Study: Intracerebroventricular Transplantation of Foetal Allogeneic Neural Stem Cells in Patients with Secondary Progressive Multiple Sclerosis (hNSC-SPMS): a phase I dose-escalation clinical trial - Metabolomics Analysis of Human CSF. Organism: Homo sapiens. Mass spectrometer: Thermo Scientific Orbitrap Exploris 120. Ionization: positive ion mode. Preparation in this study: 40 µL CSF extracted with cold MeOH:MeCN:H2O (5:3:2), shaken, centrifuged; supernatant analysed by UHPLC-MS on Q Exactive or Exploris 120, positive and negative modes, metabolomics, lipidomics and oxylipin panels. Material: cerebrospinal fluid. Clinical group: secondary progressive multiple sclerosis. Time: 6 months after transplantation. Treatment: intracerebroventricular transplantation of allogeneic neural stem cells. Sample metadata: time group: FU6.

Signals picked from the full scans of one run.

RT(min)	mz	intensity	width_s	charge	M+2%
2.02	87.0806	6.9e4	2	-	-
2.02	147.9774	4.8e4	12	-	-
2.02	349.1622	4.8e4	6	-	-
2.02	113.5175	4.4e4	2	-	-
2.02	291.1931	4.0e4	2	-	-
2.02	788.6716	4.0e4	11	-	-
2.02	186.1308	3.5e5	9	-	-
2.02	413.2664	3.0e5	8	-	-
2.02	433.2977	1.1e5	14	-	-
2.02	540.1415	9.1e4	8	-	-
2.02	297.1674	7.0e4	3	-	-
2.02	491.0505	6.8e4	2	-	-
2.02	75.0998	4.2e4	3	-	-
2.02	335.1830	4.0e4	6	-	-
2.02	420.7637	5.3e5	10	1	-
2.02	543.1005	1.7e5	8	1	30
2.02	267.1932	9.0e4	3	-	-
2.02	137.1074	8.6e4	1	-	-
2.02	523.1153	7.4e4	7	-	-
2.02	420.2898	7.2e4	15	2	-
2.02	181.1223	4.5e4	9	-	-
2.03	161.0813	3.1e5	1	-	-
2.03	337.2351	5.0e4	10	-	-
2.03	185.1535	4.7e4	1	-	-
2.03	199.1304	1.5e5	1	-	-
2.03	408.2575	1.1e5	10	-	-
2.03	414.2696	8.7e4	7	-	-
2.03	453.1887	6.1e4	2	-	-
2.03	433.7993	5.9e4	9	-	-
2.03	363.1779	5.4e4	8	-	-
2.03	383.2406	4.7e4	2	-	-
2.04	230.2478	4.9e5	1	-	-
2.04	223.0965	2.0e5	1	-	-
2.04	263.1253	1.3e5	1	-	-
2.04	434.3059	1.2e5	13	2	-
2.04	799.6694	9.3e4	11	-	-
2.04	734.5702	8.9e4	12	-	-
2.04	321.1672	7.5e4	5	-	-
2.04	307.1879	5.7e4	10	-	-
2.04	610.1845	5.2e4	9	-	-
